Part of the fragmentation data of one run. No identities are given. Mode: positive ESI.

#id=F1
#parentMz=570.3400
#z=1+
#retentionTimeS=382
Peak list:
104.1066 : 5
105.1101 : 2
124.9996 : 2
184.0731 : 100
185.0768 : 32
186.0776 : 16
227.2004 : 7
552.3354 : 3
//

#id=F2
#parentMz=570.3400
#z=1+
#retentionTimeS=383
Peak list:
124.9134 : 2
183.9890 : 100
184.9640 : 34
185.9658 : 14
227.1173 : 5
299.1057 : 1
371.1992 : 2
383.1618 : 2
463.7060 : 1
509.1293 : 2
550.2499 : 3
551.2831 : 66
552.2620 : 97
553.2812 : 25
//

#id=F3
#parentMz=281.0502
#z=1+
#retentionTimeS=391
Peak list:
73.0872 : 7
83.1146 : 1
97.0984 : 14
100.1361 : 2
105.0454 : 6
123.0883 : 7
124.9862 : 1
133.1378 : 12
137.0822 : 18
149.0409 : 18
150.0589 : 4
151.0818 : 11
157.1323 : 1
185.2241 : 7
199.2465 : 3
207.0586 : 47
223.2849 : 3
226.1762 : 4
235.2795 : 13
239.1856 : 6
245.2979 : 19
249.2940 : 2
262.2108 : 9
263.3057 : 100
264.1643 : 8
265.1016 : 6
267.0215 : 16
268.0722 : 2
281.0519 : 92
//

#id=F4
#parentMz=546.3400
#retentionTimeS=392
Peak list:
104.1068 : 4
124.9990 : 1
184.0730 : 100
185.0767 : 36
186.0774 : 24
528.3370 : 3
546.3450 : 5
//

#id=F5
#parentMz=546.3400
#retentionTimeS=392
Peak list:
124.9041 : 2
184.0129 : 100
185.0118 : 37
186.0148 : 19
526.2823 : 3
527.2853 : 52
528.2787 : 91
529.3002 : 6
//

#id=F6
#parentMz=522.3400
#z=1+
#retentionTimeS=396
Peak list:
104.1067 : 3
124.9994 : 2
184.0731 : 100
185.0768 : 40
186.0775 : 28
504.3348 : 3
522.3467 : 1
//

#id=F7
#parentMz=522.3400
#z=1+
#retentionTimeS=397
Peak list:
124.8877 : 2
184.0161 : 84
185.0324 : 37
186.0263 : 22
502.3550 : 4
503.3344 : 21
504.3032 : 100
//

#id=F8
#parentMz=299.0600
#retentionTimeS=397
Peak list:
146.1071 : 6
191.9925 : 6
275.8293 : 7
283.0480 : 100
285.0338 : 6
//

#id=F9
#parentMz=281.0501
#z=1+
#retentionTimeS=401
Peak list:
85.0664 : 6
94.9811 : 10
119.0881 : 3
123.0829 : 6
124.0110 : 8
128.9973 : 13
132.9887 : 5
135.1595 : 13
139.0703 : 5
151.0989 : 4
161.1534 : 6
167.0271 : 13
169.1581 : 8
175.2094 : 4
179.0322 : 27
197.2499 : 11
199.1086 : 24
206.0508 : 21
207.1008 : 100
223.1128 : 13
235.1007 : 3
245.2820 : 30
246.2031 : 5
253.1478 : 9
263.2423 : 69
264.1740 : 34
265.0883 : 11
265.9701 : 5
267.0614 : 18
268.0320 : 3
//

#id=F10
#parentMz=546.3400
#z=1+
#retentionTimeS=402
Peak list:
104.1067 : 40
105.1099 : 12
124.9995 : 2
167.9794 : 1
184.0730 : 100
185.0766 : 33
186.0775 : 16
258.1100 : 1
259.1135 : 1
485.2042 : 1
527.3326 : 4
528.3348 : 8
546.3453 : 15
//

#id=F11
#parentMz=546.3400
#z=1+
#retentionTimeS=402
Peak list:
183.9841 : 34
184.9714 : 10
186.0425 : 4
485.2023 : 2
526.3122 : 3
527.2618 : 100
528.2292 : 76
529.2467 : 6
//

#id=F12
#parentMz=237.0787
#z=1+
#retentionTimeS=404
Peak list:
73.1009 : 3
88.0844 : 5
88.9903 : 8
104.0349 : 54
122.0765 : 1
123.1053 : 8
125.0012 : 1
135.1312 : 5
136.0272 : 8
140.9371 : 3
158.0439 : 4
160.0430 : 18
177.0513 : 14
179.0847 : 2
180.1332 : 3
191.1378 : 14
195.1201 : 6
201.0835 : 4
206.9786 : 3
207.9446 : 14
209.0636 : 8
218.9340 : 100
223.0874 : 8
//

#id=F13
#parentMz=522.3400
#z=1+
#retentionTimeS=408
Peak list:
183.9602 : 25
184.9678 : 10
185.9739 : 7
502.2736 : 4
503.2744 : 32
504.2456 : 100
//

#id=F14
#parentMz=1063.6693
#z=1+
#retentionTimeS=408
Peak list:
104.1067 : 54
124.9996 : 4
184.0730 : 100
185.0767 : 1
258.1098 : 3
337.2734 : 1
483.2475 : 2
484.2514 : 2
485.2534 : 1
502.3292 : 8
520.3394 : 39
521.3417 : 2
526.3287 : 7
544.3395 : 37
545.3411 : 2
//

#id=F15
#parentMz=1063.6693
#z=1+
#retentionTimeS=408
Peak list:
483.2202 : 1
502.2634 : 15
520.2878 : 87
526.2908 : 15
534.3018 : 6
542.2435 : 5
543.4485 : 8
544.2935 : 100
558.3118 : 7
623.3525 : 22
647.3652 : 25
1004.5586 : 2
1045.6434 : 1
//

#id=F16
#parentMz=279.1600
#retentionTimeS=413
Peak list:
95.0851 : 2
98.8587 : 1
104.1068 : 6
109.1005 : 1
112.9909 : 2
149.0231 : 100
184.0738 : 8
189.1032 : 1
236.9851 : 1
239.0966 : 1
240.0993 : 6
241.1039 : 2
//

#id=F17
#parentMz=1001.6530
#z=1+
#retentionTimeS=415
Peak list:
104.1067 : 55
124.9996 : 3
184.0730 : 100
258.1097 : 3
299.2578 : 1
337.2734 : 1
464.3125 : 9
482.3238 : 50
502.3291 : 9
520.3391 : 51
//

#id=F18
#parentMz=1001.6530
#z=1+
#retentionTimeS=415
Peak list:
464.2034 : 12
482.2288 : 74
496.2382 : 6
502.2073 : 14
520.2242 : 100
534.2944 : 6
585.2659 : 22
623.3210 : 28
942.4307 : 1
983.5033 : 1
//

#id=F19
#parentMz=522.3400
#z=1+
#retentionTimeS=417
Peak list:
183.9976 : 18
185.0029 : 7
186.0047 : 4
502.2866 : 3
503.2851 : 11
504.2907 : 100
//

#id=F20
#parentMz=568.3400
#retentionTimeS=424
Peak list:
104.1067 : 8
146.9816 : 70
184.0730 : 13
363.2889 : 28
385.2708 : 14
508.2551 : 2
509.2630 : 100
550.3293 : 1
568.3364 : 32
//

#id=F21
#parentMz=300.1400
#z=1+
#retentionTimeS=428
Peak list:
98.0052 : 6
143.0344 : 10
170.0906 : 7
180.1340 : 15
182.9924 : 5
185.2239 : 26
186.1735 : 8
187.2234 : 10
197.0979 : 26
198.9578 : 4
201.1746 : 10
223.2500 : 36
226.0883 : 49
228.0223 : 3
240.1312 : 42
242.0771 : 7
245.1326 : 12
246.1801 : 10
254.0612 : 48
264.1792 : 20
265.2975 : 67
268.2200 : 5
282.1410 : 42
283.2976 : 100
//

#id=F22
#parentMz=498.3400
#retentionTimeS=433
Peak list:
104.1066 : 3
184.0730 : 100
185.0767 : 39
186.0774 : 28
480.3357 : 3
498.3416 : 11
//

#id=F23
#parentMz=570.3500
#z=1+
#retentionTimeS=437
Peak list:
183.9732 : 19
371.1786 : 2
509.2283 : 1
510.2180 : 10
511.1957 : 4
552.2614 : 100
553.2952 : 7
//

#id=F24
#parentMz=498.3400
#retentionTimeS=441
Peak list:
104.1068 : 8
105.1100 : 2
184.0732 : 100
185.0768 : 43
186.0776 : 33
480.3357 : 5
498.3441 : 11
//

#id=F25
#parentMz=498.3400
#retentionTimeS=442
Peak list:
104.1348 : 2
124.9075 : 1
184.0358 : 70
185.0388 : 35
186.0373 : 24
478.3493 : 4
479.3478 : 17
480.3163 : 100
481.2396 : 1
//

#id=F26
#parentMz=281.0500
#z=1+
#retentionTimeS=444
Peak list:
80.9399 : 3
105.0235 : 4
110.9996 : 2
115.0437 : 5
121.0214 : 2
123.0503 : 4
128.0781 : 3
136.9864 : 11
143.0298 : 2
148.9247 : 3
150.1227 : 8
151.0466 : 5
153.0859 : 2
165.1288 : 13
183.0895 : 4
199.2370 : 2
201.1051 : 6
203.1296 : 9
205.1956 : 13
206.1430 : 13
206.9974 : 39
208.2353 : 2
215.2170 : 2
220.9879 : 11
223.2130 : 7
239.1713 : 8
240.2251 : 5
243.2204 : 7
245.2799 : 17
245.9966 : 14
256.0071 : 3
263.0966 : 100
264.1328 : 14
265.1236 : 5
267.1365 : 3
271.7714 : 3
//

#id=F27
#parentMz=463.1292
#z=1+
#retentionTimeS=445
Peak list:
106.1230 : 59
115.9317 : 53
134.9898 : 52
217.7977 : 68
239.1628 : 58
293.2660 : 48
296.9920 : 53
337.6803 : 53
343.1328 : 100
350.2509 : 49
445.3694 : 89
//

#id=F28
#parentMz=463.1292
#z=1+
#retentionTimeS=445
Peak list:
202.1006 : 3
239.1678 : 9
247.2222 : 13
265.3109 : 5
285.0297 : 3
299.3358 : 4
308.3250 : 6
309.3316 : 4
319.2244 : 4
321.3969 : 3
331.9402 : 3
342.8892 : 3
349.2382 : 5
361.2363 : 5
365.3078 : 4
371.1332 : 4
375.2503 : 4
381.1465 : 11
386.2316 : 3
389.3859 : 7
395.0881 : 5
401.3837 : 8
403.1143 : 17
404.3712 : 4
405.2431 : 8
407.1304 : 8
413.3398 : 8
417.2105 : 12
419.4567 : 7
421.2006 : 3
422.1674 : 6
427.2321 : 17
431.1122 : 15
444.2645 : 35
445.3223 : 100
446.2209 : 19
//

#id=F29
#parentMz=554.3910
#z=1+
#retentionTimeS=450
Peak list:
104.1065 : 55
158.8300 : 12
161.1745 : 16
184.0720 : 76
214.9496 : 11
219.9008 : 12
427.4575 : 12
478.3207 : 24
495.2846 : 47
496.3402 : 100
512.6548 : 11
//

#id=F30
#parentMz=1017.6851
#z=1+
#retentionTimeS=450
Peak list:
104.1068 : 16
124.9997 : 4
184.0731 : 100
185.0767 : 4
258.1099 : 1
478.3293 : 4
496.3398 : 24
497.3426 : 5
504.3448 : 1
522.3554 : 6
523.3587 : 1
//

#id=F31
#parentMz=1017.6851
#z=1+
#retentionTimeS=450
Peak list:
478.3351 : 17
496.3307 : 100
497.2995 : 1
504.3265 : 12
510.3342 : 8
522.3346 : 94
536.3391 : 6
625.4228 : 31
679.3738 : 6
958.5732 : 3
//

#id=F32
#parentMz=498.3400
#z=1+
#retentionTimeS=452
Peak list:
104.1067 : 46
105.1100 : 14
106.1105 : 2
184.0730 : 100
185.0767 : 39
186.0775 : 30
259.1132 : 1
260.1135 : 1
314.2790 : 2
315.2801 : 2
421.2642 : 1
479.3319 : 2
480.3344 : 11
498.3450 : 32
//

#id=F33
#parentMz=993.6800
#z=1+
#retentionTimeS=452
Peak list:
104.1067 : 62
105.1100 : 11
124.9997 : 3
184.0731 : 100
185.0767 : 20
186.0776 : 6
258.1102 : 3
313.2735 : 2
314.2770 : 2
478.3296 : 7
479.3322 : 11
480.3345 : 6
496.3395 : 41
497.3426 : 60
498.3449 : 41
//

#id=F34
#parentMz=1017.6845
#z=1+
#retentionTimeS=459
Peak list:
104.1067 : 39
124.9996 : 3
184.0731 : 100
258.1099 : 2
313.2740 : 1
478.3291 : 8
496.3395 : 39
504.3447 : 6
522.3551 : 31
//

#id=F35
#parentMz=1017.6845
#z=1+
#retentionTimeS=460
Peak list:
478.2792 : 15
496.2650 : 94
504.2763 : 16
510.3455 : 6
522.2681 : 100
536.3133 : 7
599.3692 : 21
625.3839 : 29
679.2548 : 2
958.5749 : 2
999.5408 : 2
//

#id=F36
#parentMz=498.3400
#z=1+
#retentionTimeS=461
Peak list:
104.1067 : 47
105.1100 : 15
106.1104 : 2
125.0001 : 1
184.0730 : 100
185.0768 : 41
186.0775 : 30
258.1101 : 1
313.2735 : 1
315.2784 : 2
437.2062 : 1
480.3350 : 11
498.3449 : 37
//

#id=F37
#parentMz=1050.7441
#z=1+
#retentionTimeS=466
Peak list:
104.1068 : 59
124.9997 : 3
184.0732 : 100
258.1101 : 3
339.2893 : 1
346.3331 : 2
504.3451 : 10
511.3885 : 11
522.3555 : 58
523.3586 : 3
528.3947 : 1
529.3990 : 59
530.3979 : 2
//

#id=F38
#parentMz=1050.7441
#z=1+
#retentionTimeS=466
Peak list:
504.2666 : 15
511.3163 : 17
522.2809 : 100
523.3145 : 3
528.4817 : 5
529.3199 : 100
536.3611 : 7
543.4150 : 6
625.3484 : 26
626.3366 : 1
631.5837 : 2
632.3961 : 26
991.5694 : 2
1032.6976 : 1
//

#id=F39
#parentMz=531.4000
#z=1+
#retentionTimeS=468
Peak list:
104.1067 : 46
105.1100 : 14
106.1104 : 2
124.9989 : 1
184.0731 : 100
185.0768 : 38
186.0775 : 28
258.1076 : 1
259.1127 : 1
347.3358 : 1
348.3419 : 2
513.3939 : 12
531.4064 : 35
//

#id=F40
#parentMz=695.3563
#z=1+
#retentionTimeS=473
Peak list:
184.1136 : 98
239.1925 : 7
245.1385 : 6
307.1885 : 28
308.1859 : 5
319.1390 : 20
335.3498 : 7
395.2077 : 4
407.4697 : 22
446.2897 : 6
449.3647 : 8
451.3178 : 22
487.7998 : 12
489.3073 : 32
491.1299 : 12
518.4662 : 12
522.2817 : 22
525.1140 : 34
552.3297 : 8
565.3042 : 15
581.6028 : 20
582.3271 : 13
591.4637 : 12
593.3806 : 5
635.3959 : 11
636.3270 : 8
637.6249 : 28
656.8723 : 100
659.5237 : 11
676.3617 : 13
677.1978 : 5
678.4408 : 11
686.5395 : 29
//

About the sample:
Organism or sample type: Homo sapiens
Instrument: LTQ Velos ETD
Sample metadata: clinical group: undiagnosed disease network participant (proband or relative); method: LC-MS/MS lipidomics positive mode; material: blood plasma
Project: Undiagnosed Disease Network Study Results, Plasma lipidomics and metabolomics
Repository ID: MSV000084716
